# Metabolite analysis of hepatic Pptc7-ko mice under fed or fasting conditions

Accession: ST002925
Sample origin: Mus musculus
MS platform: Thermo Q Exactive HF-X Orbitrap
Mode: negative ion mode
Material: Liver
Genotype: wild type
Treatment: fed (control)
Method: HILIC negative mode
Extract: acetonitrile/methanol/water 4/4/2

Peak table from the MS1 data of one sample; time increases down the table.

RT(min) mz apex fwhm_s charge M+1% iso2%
7.87 127.0002 1.1e6 10 - - -
7.87 141.0461 6.6e5 9 - - -
7.88 761.5813 1.4e6 3 1 44 -
7.88 619.2884 9.3e5 4 1 42 -
7.89 114.0298 2.7e6 3 - - -
7.89 97.0032 1.9e6 4 - - -
7.89 89.0084 1.8e6 4 - - -
7.89 220.0318 1.5e6 6 - - -
7.89 239.0393 1.2e6 5 - - -
7.89 154.9464 6.4e5 7 - - -
7.90 114.9352 5.0e6 56 1 3 -
7.90 578.3460 2.4e6 6 1 31 -
7.90 143.0201 1.1e6 10 - - -
7.90 305.0228 9.7e5 8 - - -
7.90 218.9577 5.9e5 9 - - -
7.91 223.0195 3.8e6 8 - - -
7.91 143.9904 2.3e6 6 - - -
7.91 94.9795 2.0e6 3 - - -
7.91 202.0253 1.1e6 9 - - -
7.91 140.9860 7.2e5 7 - - -
7.91 158.9381 6.8e5 8 - - -
7.91 317.9764 5.8e5 8 - - -
7.92 283.0282 7.9e5 6 - - -
7.93 313.9307 1.2e6 7 - - -
7.94 235.9532 3.3e6 4 - - -
7.94 170.9960 2.9e6 4 - - -
7.94 144.8654 2.4e6 2 - - -
7.94 217.8776 2.2e6 2 - - -
7.94 223.7978 1.7e6 5 - - -
7.94 130.9562 1.6e6 2 - - -
7.94 146.8624 1.5e6 2 - - -
7.94 286.9117 1.4e6 2 - - -
7.94 221.7998 1.4e6 6 - - -
7.94 194.8527 1.3e6 2 - - -
7.94 225.7955 9.3e5 4 - - -
7.94 130.9911 6.8e5 6 - - -
7.95 167.8339 4.6e6 5 1 13 -
7.95 189.8609 4.1e6 2 - - -
7.95 243.8989 3.7e6 2 - - -
7.95 191.8574 3.5e6 2 - - -
7.95 171.8307 3.5e6 4 - - -
7.95 216.8799 2.5e6 2 - - -
7.95 245.8943 1.7e6 2 - - -
7.95 299.0058 1.5e6 8 - - -
7.95 203.0224 1.4e6 9 - - -
7.95 219.8446 1.4e6 2 - - -
7.95 187.8602 1.4e6 3 - - -
7.95 218.8759 1.4e6 3 - - -
7.95 256.8215 1.3e6 2 - - -
7.95 221.8419 1.3e6 2 - - -
7.95 258.8186 1.2e6 2 - - -
7.95 140.9074 1.2e6 4 - - -
7.95 193.8534 1.2e6 2 - - -
7.95 170.8323 1.1e6 3 - - -
7.95 253.8265 1.1e6 2 - - -
7.95 265.1572 1.1e6 4 - - -
7.95 173.8279 8.2e5 3 - - -
7.95 244.8967 7.0e5 2 - - -
7.95 261.8129 6.4e5 3 - - -
7.95 225.9259 6.1e5 2 - - -
7.95 143.8675 5.8e5 2 - - -
7.96 226.0118 4.7e6 4 - - -
7.96 71.0127 3.9e6 5 1 4 -
7.96 153.8676 3.1e6 4 - - -
7.96 201.8014 2.3e6 4 - - -
7.96 626.3461 2.1e6 3 1 41 -
7.96 118.9684 2.0e6 2 - - -
7.96 602.3463 1.9e6 3 1 37 15
7.96 83.0128 1.3e6 4 - - -
7.96 228.0086 1.2e6 5 - - -
7.96 132.8991 1.2e6 2 - - -
7.96 172.8417 9.7e5 2 - - -
7.96 85.0284 9.5e5 5 - - -
7.96 210.1492 8.5e5 2 - - -
7.96 226.7741 7.8e5 3 - - -
7.96 528.3089 6.5e5 3 - - -
7.96 96.9687 6.3e5 3 - - -
7.96 184.0094 5.8e5 10 - - -
7.97 186.9239 4.3e6 3 - - -
7.97 130.9562 3.2e6 2 - - -
7.97 135.8938 2.8e6 4 - - -
7.97 258.0551 2.3e6 3 - - -
7.97 87.0077 1.7e6 7 - - -
7.97 335.1344 1.6e6 3 - - -
7.97 261.0546 1.5e6 3 - - -
7.97 269.0542 1.4e6 4 - - -
7.97 166.8349 1.3e6 4 - - -
7.97 215.0227 1.2e6 3 - - -
7.97 193.8148 1.1e6 3 - - -
7.97 206.9741 1.1e6 3 - - -
7.97 224.0670 9.5e5 3 - - -
7.97 137.8909 9.0e5 4 - - -
7.97 217.0291 8.6e5 6 - - -
7.97 256.0588 7.9e5 3 - - -
7.97 194.9550 7.9e5 11 - - -
7.97 578.3018 7.7e5 3 - - -
7.97 168.8313 7.0e5 4 - - -
7.97 183.9267 6.0e5 3 - - -
7.97 119.9459 3.7e6 6 - - -
7.97 159.9045 3.7e6 3 - - -
7.97 164.8385 3.1e6 4 - - -
7.97 158.8458 1.5e6 5 - - -
7.97 417.1189 1.4e6 3 1 30 -
7.97 121.9430 1.2e6 6 - - -
7.97 175.0240 6.8e5 6 - - -
7.97 224.0559 6.4e5 9 - - -
7.97 211.9854 6.3e5 6 - - -
7.97 268.8004 6.0e5 4 - - -
7.98 445.0773 6.5e5 4 - - -
8.00 118.9685 2.1e6 3 - - -
8.00 556.3189 1.1e6 3 - - -
8.00 619.2887 9.7e5 4 1 37 -
8.00 506.3248 8.1e5 3 - - -
8.00 152.8827 6.7e5 9 - - -
8.01 215.0321 2.5e6 6 - - -
8.01 112.9214 1.6e6 2 - - -
8.01 168.9133 1.2e6 9 - - -
8.01 139.8959 7.6e5 2 - - -
8.02 96.9210 1.9e6 6 - - -
8.02 89.0787 1.0e6 3 - - -
8.02 170.9103 8.0e5 9 - - -
8.02 152.9357 7.7e5 9 - - -
8.03 554.3018 3.9e6 3 1 33 32
8.03 504.3093 2.1e6 3 1 28 -
8.04 146.8657 1.5e6 7 - - -
8.04 171.0766 1.3e6 5 - - -
8.04 125.0000 1.2e6 5 - - -
8.04 110.8979 1.0e6 8 - - -
8.04 144.0656 8.7e5 6 - - -
8.04 132.9533 2.0e6 6 - - -
8.04 108.9009 1.7e6 8 - - -
8.04 96.9865 1.7e6 5 - - -
8.04 131.0339 1.3e6 3 - - -
8.05 117.0183 4.9e6 5 1 5 -
8.05 94.9894 4.0e6 5 - - -
8.05 145.0496 1.2e6 5 - - -
8.05 116.0343 1.1e6 6 - - -
8.05 187.0967 9.4e5 5 - - -
8.06 128.8911 2.9e6 9 - - -
8.06 130.8882 2.9e6 9 - - -
8.06 112.9214 2.5e6 6 - - -
8.06 144.8687 1.4e6 8 - - -
8.06 132.8853 1.2e6 8 - - -
8.06 602.3018 9.9e5 3 1 27 33
8.06 114.9194 8.1e5 6 - - -
8.06 144.0292 6.1e5 6 - - -
8.07 158.9090 4.7e6 7 - - -
8.07 232.9242 4.1e6 6 - - -
8.07 145.0608 2.9e6 5 1 6 -
8.07 578.3019 1.4e6 3 1 32 24
8.07 160.9066 1.1e6 7 - - -
8.07 139.8960 9.5e5 5 - - -
8.07 173.0811 7.2e5 5 - - -
8.08 286.9117 4.7e6 3 - - -
8.08 288.9086 1.8e6 5 - - -
8.08 211.9296 1.2e6 11 - - -
8.08 317.0510 8.6e5 2 - - -
8.08 212.9276 8.4e5 7 - - -
8.08 233.9237 7.7e5 4 - - -
8.08 528.3091 6.8e5 4 1 43 -
8.08 194.9052 6.6e5 8 - - -
8.08 287.9110 6.4e5 3 - - -
8.08 364.8888 6.4e5 3 - - -
8.08 151.0252 6.2e5 7 - - -
8.09 135.8937 5.3e6 3 - - -
8.09 335.1344 4.7e6 2 1 15 -
8.09 558.3335 4.3e6 3 1 28 32
8.09 258.0551 4.0e6 2 - - -
8.09 254.0796 3.1e6 2 - - -
8.09 145.0132 3.0e6 4 - - -
8.09 261.0547 2.8e6 2 - - -
8.09 191.0190 2.7e6 3 - - -
8.09 87.0077 2.5e6 8 - - -
8.09 138.8591 2.5e6 9 - - -
8.09 192.9578 2.3e6 11 - - -
8.09 256.0589 1.7e6 2 - - -
8.09 166.8347 1.7e6 3 - - -
8.09 137.8908 1.6e6 3 - - -
8.09 85.0284 1.5e6 4 - - -
8.09 295.1395 1.5e6 2 - - -
8.09 186.9239 1.4e6 2 - - -
8.09 445.0774 1.2e6 3 - - -
8.09 224.0672 1.2e6 2 - - -
8.09 556.3181 1.1e6 3 - - -
8.09 339.1655 1.0e6 2 - - -
8.09 115.0026 1.0e6 5 - - -
8.09 251.1133 1.0e6 2 - - -
8.09 188.0919 1.0e6 2 - - -
8.09 189.8610 9.8e5 2 - - -
8.09 602.3460 9.6e5 3 - - -
8.09 176.9802 9.5e5 11 - - -
8.09 191.8577 9.5e5 2 - - -
8.09 137.9856 9.1e5 3 - - -
8.09 146.0812 8.7e5 2 - - -
8.09 233.0297 8.3e5 50 - - -
8.09 256.0767 7.9e5 2 - - -
8.09 162.0222 7.9e5 2 - - -
8.09 168.8313 6.9e5 2 - - -
8.09 258.0746 6.5e5 3 - - -
8.09 265.1572 6.4e5 3 - - -
8.09 201.0875 6.1e5 2 - - -
8.09 99.9247 6.1e5 3 - - -
8.10 84.9501 5.0e6 4 - - -
8.10 153.8676 4.9e6 3 - - -
8.10 508.3404 4.3e6 3 1 29 -
8.10 155.8647 3.3e6 2 - - -
8.10 201.8013 2.5e6 3 - - -
8.10 135.9700 2.2e6 11 - - -
8.10 83.0127 2.1e6 4 - - -
8.10 228.0087 2.0e6 5 - - -
8.10 127.8962 1.8e6 3 - - -
8.10 124.9870 1.6e6 7 - - -
8.10 174.8387 1.5e6 2 - - -
8.10 506.3251 1.5e6 3 1 35 -
8.10 101.0233 1.1e6 8 - - -
8.10 226.7736 1.1e6 2 - - -
8.10 193.8149 1.0e6 2 - - -
8.10 88.0393 9.1e5 16 - - -
8.10 224.8028 8.8e5 4 - - -
8.10 227.2149 7.5e5 3 - - -
8.10 274.9807 7.3e5 3 - - -
8.10 94.0288 6.9e5 5 - - -
8.10 96.9687 6.8e5 4 - - -
8.10 190.0350 6.6e5 10 - - -
8.11 190.8585 4.6e6 3 - - -
8.11 171.8306 4.3e6 3 - - -
8.11 192.8556 3.3e6 3 - - -
8.11 259.8158 3.3e6 3 3 35 -
8.11 580.3620 2.9e6 3 1 33 -
8.11 130.0862 2.7e6 3 - - -
8.11 173.8280 1.3e6 3 - - -
8.11 144.8654 1.1e6 3 - - -
8.11 256.8215 7.9e5 3 - - -
8.11 124.0004 7.6e5 3 - - -
8.11 170.8323 6.8e5 3 - - -
8.11 253.8265 6.7e5 3 - - -
8.11 146.8624 6.3e5 3 - - -
8.12 235.9532 4.0e6 34 - - -
8.12 223.7978 2.6e6 6 - - -
8.12 221.7999 1.6e6 6 - - -
8.12 225.7954 1.2e6 7 - - -
8.12 116.9275 1.2e6 10 - - -
8.12 140.9070 1.0e6 4 - - -
8.12 130.9911 9.2e5 6 - - -
8.12 187.8602 8.4e5 3 - - -
8.12 217.8777 6.5e5 3 - - -
8.13 504.3093 2.9e6 3 1 32 -
8.13 281.0986 1.4e6 4 - - -
8.13 171.0266 1.4e6 11 - - -
8.13 126.9041 6.3e5 5 - - -
8.13 530.3018 3.1e6 5 1 27 32
8.13 292.9439 7.1e5 9 - - -
8.14 103.0390 1.7e6 12 - - -
8.14 636.3493 1.2e6 3 1 28 -
8.14 557.3207 1.0e6 4 - - -
8.14 130.0500 8.8e5 16 - - -
8.14 537.3311 6.4e5 3 1 30 -
8.14 148.9055 6.2e5 4 - - -
8.15 116.0244 2.3e6 17 - - -
8.15 201.1126 1.9e6 5 1 12 -
8.15 158.9382 1.8e6 9 - - -
8.15 552.3303 1.0e6 3 1 30 -
8.15 290.9448 9.4e5 10 - - -
8.15 599.3201 6.2e5 3 - - -
8.16 155.8732 3.6e6 17 - - -
8.16 127.8963 2.4e6 37 - - -
8.16 157.8711 2.2e6 17 - - -
8.16 162.9815 7.2e5 31 - - -
8.17 98.9480 1.5e6 7 - - -
8.18 116.9714 2.1e6 4 - - -
8.19 246.0743 3.5e6 5 1 10 -
8.19 167.9308 1.7e6 55 - - -
8.19 147.0441 1.6e6 5 1 12 -
8.20 322.0605 6.7e5 4 - - -
8.21 248.9729 1.4e6 62 - - -
8.21 141.0460 6.8e5 18 - - -
8.22 214.8320 1.3e6 43 - - -
8.22 140.9851 8.2e5 10 - - -
8.24 146.9074 2.6e6 49 - - -
8.24 91.0291 1.3e6 71 - - -
8.24 141.1229 1.0e6 9 - - -
8.25 80.9641 3.6e6 3 - - -
8.25 116.9334 3.0e6 28 - - -
8.25 120.0372 1.3e6 9 - - -
8.25 147.9455 8.5e5 12 - - -
8.25 141.0479 6.9e5 15 - - -
8.26 140.9075 1.9e6 12 - - -
8.26 110.9747 1.5e6 3 - - -
8.26 146.8496 9.4e5 11 - - -
8.26 88.9689 8.2e5 11 - - -
8.26 141.1264 7.6e5 12 - - -
8.28 98.9480 1.1e6 3 - - -
8.28 117.0182 9.6e5 5 - - -
8.30 313.9306 1.9e6 58 - - -
8.30 148.9056 1.3e6 10 - - -
8.30 212.8341 1.3e6 42 - - -
8.30 85.0033 1.2e6 10 - - -
8.30 126.9040 6.6e5 4 - - -
8.31 102.0186 7.4e5 3 - - -
8.35 99.0077 2.6e6 17 - - -
8.35 129.9903 1.7e6 9 - - -
8.35 130.1842 7.0e5 6 - - -
8.37 116.9714 1.4e6 14 - - -
8.37 130.9562 1.1e6 7 - - -
8.37 187.0968 2.0e6 3 1 13 -
8.37 283.1637 1.6e6 4 1 13 -
8.37 215.0643 1.1e6 7 - - -
8.37 245.0122 8.1e5 3 - - -
8.37 131.0837 7.0e5 5 - - -
8.37 359.1497 6.8e5 4 - - -
8.38 288.0763 2.4e6 6 1 12 -
8.38 226.0747 2.2e6 4 - - -
8.38 272.0987 1.3e6 5 1 17 14
8.38 188.0452 1.1e6 6 - - -
8.38 294.0934 6.9e5 6 - - -
8.38 370.0792 5.7e5 7 1 17 -
8.39 296.6166 2.7e6 5 - - -
8.39 119.9459 1.7e6 7 - - -
8.40 130.1811 7.8e5 18 - - -
8.44 126.9040 5.9e5 3 - - -
8.45 148.9055 9.9e5 5 - - -
8.45 140.9855 8.7e5 8 - - -
8.45 88.9688 6.2e5 9 - - -
8.48 140.9866 6.2e5 8 - - -
8.50 148.9055 1.1e6 5 - - -
8.51 218.1028 8.5e5 4 - - -
8.52 285.0853 1.6e6 5 1 14 -
8.52 116.0495 1.0e6 4 - - -
8.53 296.6166 4.2e6 6 2 27 -
8.53 594.2411 1.0e6 6 1 37 -
8.53 141.1266 7.8e5 10 - - -
8.55 94.9795 3.0e6 70 - - -
8.55 282.0840 2.1e6 6 1 12 -
8.55 84.9501 1.5e6 31 - - -
8.55 131.0340 7.8e5 23 - - -
8.57 135.9700 1.6e6 45 - - -
8.57 111.0077 1.2e6 3 - - -
8.57 124.0005 1.0e6 42 - - -
8.57 272.0987 9.8e5 4 1 20 16
8.57 215.0643 8.2e5 6 - - -
8.57 102.0186 7.8e5 24 - - -
8.57 409.2356 6.3e5 3 1 17 -
8.58 288.0762 2.1e6 4 1 14 -
8.58 253.0309 2.1e6 12 - - -
8.58 85.0032 1.5e6 22 - - -
8.58 234.9753 1.3e6 60 - - -
8.58 226.0746 7.5e5 7 - - -
8.58 370.0791 6.1e5 4 - - -
8.59 317.9762 8.4e5 31 - - -
8.61 120.0373 1.4e6 30 - - -
8.61 68.0131 1.3e6 49 - - -
8.61 148.9055 9.4e5 8 - - -
8.64 128.0343 2.4e6 16 - - -
8.64 119.9459 1.3e6 10 - - -
8.65 141.0459 8.1e5 18 - - -
8.68 147.9620 7.0e5 40 - - -
8.69 235.9732 5.1e6 36 1 6 -
8.69 143.9904 3.1e6 64 - - -
8.69 127.0002 2.8e6 53 - - -
8.70 305.0226 1.5e6 34 - - -
8.71 184.0094 7.7e5 69 - - -
8.71 169.9279 5.9e5 55 - - -
8.72 116.0244 2.1e6 14 - - -
8.72 404.1920 7.6e5 5 - - -
8.73 140.9850 9.8e5 8 - - -
8.77 99.0077 1.4e6 3 - - -
8.78 147.0790 9.3e5 16 - - -
8.78 148.9055 7.8e5 7 - - -
8.79 189.0397 6.1e5 4 - - -
8.80 99.0077 1.4e6 4 1 6 -
8.81 404.1922 9.7e5 3 1 21 -
8.81 141.0462 9.1e5 16 - - -
8.82 140.9839 6.7e5 7 - - -
8.83 148.9055 7.8e5 7 - - -
8.84 129.0183 1.3e6 5 - - -
8.84 141.1267 8.4e5 10 1 11 -
8.85 140.9072 2.5e6 11 1 4 -
8.85 141.1232 2.1e6 17 1 5 -
8.85 146.8492 1.1e6 11 - - -
8.86 230.0463 2.4e6 6 1 7 5
8.86 111.0077 1.1e6 46 - - -
8.86 306.0331 8.7e5 6 - - -
8.87 244.0669 3.1e6 12 1 6 -
8.87 217.0477 2.0e6 12 1 8 33
8.87 85.0032 1.1e6 5 - - -
8.88 174.9916 8.7e5 67 - - -
8.91 128.0343 2.1e6 22 - - -
8.91 99.0077 1.4e6 3 - - -
8.92 116.0244 1.9e6 5 - - -
8.94 143.0201 1.4e6 69 - - -
8.94 272.0619 1.1e6 11 - - -
8.94 148.9055 6.3e5 5 - - -
8.94 456.9949 5.8e5 28 1 17 -
8.95 218.0058 3.2e6 63 - - -
8.95 283.0282 2.6e6 41 1 19 12
8.95 116.0244 2.2e6 6 - - -
8.95 381.0088 1.3e6 33 - - -
8.95 158.9880 6.0e5 70 - - -
8.96 85.0033 1.1e6 5 - - -
8.98 139.9836 4.6e6 6 - - -
